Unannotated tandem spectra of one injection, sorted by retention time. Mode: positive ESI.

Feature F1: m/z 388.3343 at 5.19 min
88.0441:8 114.0646:6 132.0759:70 133.0784:7 150.0871:6 283.2499:100 284.2539:21 388.3359:15

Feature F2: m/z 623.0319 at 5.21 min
269.9233:5 289.9314:7 331.9446:14 351.9506:8 353.9460:5 373.9566:6 393.9636:26 395.9600:5 413.9698:16 415.9660:17 455.9835:23 457.9801:5 475.9890:24 477.9844:39 540.0035:100 541.0067:11 558.0150:33 623.0316:96

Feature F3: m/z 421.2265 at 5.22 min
98.9441:15 105.0043:8 112.9639:14 130.9754:92 146.9584:52 148.9901:36 166.9998:21 211.1264:9 221.0378:27 321.1325:68 322.1395:10 419.1785:45 421.2268:100

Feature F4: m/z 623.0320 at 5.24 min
269.9251:4 289.9294:7 329.9467:4 331.9434:13 351.9515:10 353.9465:4 393.9630:22 413.9707:13 415.9660:12 455.9822:20 457.9760:6 475.9897:22 477.9852:39 540.0032:100 541.0062:10 558.0153:31 623.0310:97

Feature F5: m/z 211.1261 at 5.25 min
70.0297:61 86.0641:33 98.0296:82 114.0628:26 122.0567:6 125.0468:7 130.9765:12 137.0442:7 138.1019:64 148.9910:6 154.0505:59 155.0575:9 155.1309:14 183.1270:31 194.0949:8 209.1118:7 211.1262:100

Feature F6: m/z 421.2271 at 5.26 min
98.9455:19 112.9630:33 130.9746:58 140.0434:15 146.9588:46 148.9880:100 167.0008:39 203.0242:19 221.0388:23 223.0345:15 290.9131:12 318.9818:12 321.1312:58 322.1307:13 351.9560:14 393.9711:16 419.2693:13 421.2239:61

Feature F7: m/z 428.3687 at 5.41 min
309.2681:100 310.2690:27 428.3670:13

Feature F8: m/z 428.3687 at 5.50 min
84.0498:6 130.9723:6 148.9862:5 261.1174:6 309.2669:100 310.2695:21 428.3670:11

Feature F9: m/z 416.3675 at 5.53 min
283.2516:55 284.2526:11 297.2667:100 298.2689:21 416.3688:9

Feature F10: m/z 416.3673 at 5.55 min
283.2511:93 284.2521:16 297.2668:100 298.2696:23 416.3663:10

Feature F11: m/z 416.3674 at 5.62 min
114.0635:11 132.0762:75 133.0774:5 150.0885:8 283.2509:10 297.2646:5 311.2831:100 312.2857:26 313.2913:5 416.3641:24

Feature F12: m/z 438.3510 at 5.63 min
114.0612:5 132.0763:76 133.0801:3 140.0421:3 182.0598:3 211.1275:3 229.1375:9 326.1972:5 395.1577:28 396.1631:8 438.3507:100

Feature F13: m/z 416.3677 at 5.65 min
88.0436:5 114.0638:8 132.0762:76 133.0795:7 150.0877:7 283.2502:4 311.2831:100 312.2885:20 416.3686:21

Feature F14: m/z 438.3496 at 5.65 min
70.0305:4 114.0639:4 132.0760:40 133.0788:5 139.0675:4 183.1277:6 229.1377:13 395.1579:15 396.1629:6 438.3484:100

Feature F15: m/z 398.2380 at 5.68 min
124.0110:4 297.2751:5 396.1611:7 398.2380:100

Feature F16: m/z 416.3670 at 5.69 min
88.0424:5 114.0624:14 119.0570:7 132.0752:100 133.0792:6 283.2517:7 311.2830:89 312.2853:21 416.3673:22

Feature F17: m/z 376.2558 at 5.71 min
86.0275:25 117.0413:10 119.0585:57 120.0601:7 131.0607:12 145.0767:100 146.0785:10 157.0808:6 159.0929:55 160.0977:10 185.1105:9 186.1143:5 230.1396:5 249.1478:5 376.2551:25

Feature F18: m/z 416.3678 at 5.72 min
88.0441:5 114.0635:7 132.0760:57 133.0798:8 150.0892:5 311.2832:100 312.2857:24 416.3673:19

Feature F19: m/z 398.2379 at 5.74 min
283.2508:3 340.3489:6 396.2384:4 398.2378:100

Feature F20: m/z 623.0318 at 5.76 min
287.9357:4 289.9308:6 291.9274:4 329.9486:5 331.9427:10 351.9523:8 353.9465:4 393.9638:20 413.9693:14 415.9677:13 455.9817:20 457.9771:7 475.9882:20 477.9844:38 540.0034:100 541.0087:9 558.0148:32 623.0313:96

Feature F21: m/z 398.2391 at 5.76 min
397.1733:33 398.2392:100

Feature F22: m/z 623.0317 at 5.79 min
287.9353:5 289.9316:8 290.9165:6 331.9444:11 351.9510:10 353.9461:5 373.9591:5 393.9636:21 413.9707:14 415.9648:14 455.9822:20 457.9779:7 475.9895:23 477.9854:35 540.0038:100 541.0067:10 558.0150:33 623.0319:93

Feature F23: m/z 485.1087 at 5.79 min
305.1439:6 485.1072:100

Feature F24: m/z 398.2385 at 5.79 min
95.0531:11 129.0767:13 283.2513:11 311.2780:38 398.2378:100

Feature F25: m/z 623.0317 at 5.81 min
269.9239:5 289.9306:6 290.9149:5 331.9450:12 351.9504:9 373.9579:5 393.9636:24 395.9594:5 413.9703:15 415.9666:14 455.9829:21 457.9804:7 475.9908:22 477.9853:39 540.0041:100 541.0070:10 558.0147:29 623.0318:90

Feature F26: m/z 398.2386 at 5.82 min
311.2834:100 398.2365:88

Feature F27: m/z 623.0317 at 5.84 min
269.9235:5 287.9350:5 289.9309:8 291.9260:5 329.9495:5 331.9423:14 351.9500:9 393.9632:27 413.9700:14 415.9657:16 455.9829:21 457.9796:7 475.9897:23 477.9848:43 540.0037:99 541.0072:10 558.0139:32 623.0317:100

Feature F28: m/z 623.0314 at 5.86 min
269.9233:6 289.9294:5 290.9135:5 331.9440:14 351.9512:9 353.9474:6 393.9641:21 395.9596:4 413.9707:13 415.9662:11 455.9822:17 457.9781:6 475.9907:21 477.9849:38 540.0038:100 541.0070:9 558.0161:31 623.0312:92

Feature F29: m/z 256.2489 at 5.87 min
74.0262:2 83.0521:2 88.0444:14 97.0709:3 102.0614:7 116.0784:6 130.0968:1 130.9749:2 186.1626:1 229.0447:1 256.2486:100

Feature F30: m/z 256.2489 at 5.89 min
86.0281:3 88.0442:14 102.0623:10 116.0778:5 130.1003:3 130.9745:4 256.2490:100

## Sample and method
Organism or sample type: Staphylococcus sp.
Instrument: impact HD
Run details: medium: TSB; material: culture extract of skin isolate; extract: SPE HLB, 100% MeOH elution; setting: human skin isolate
Study: Human Skin Microbiome Isolates
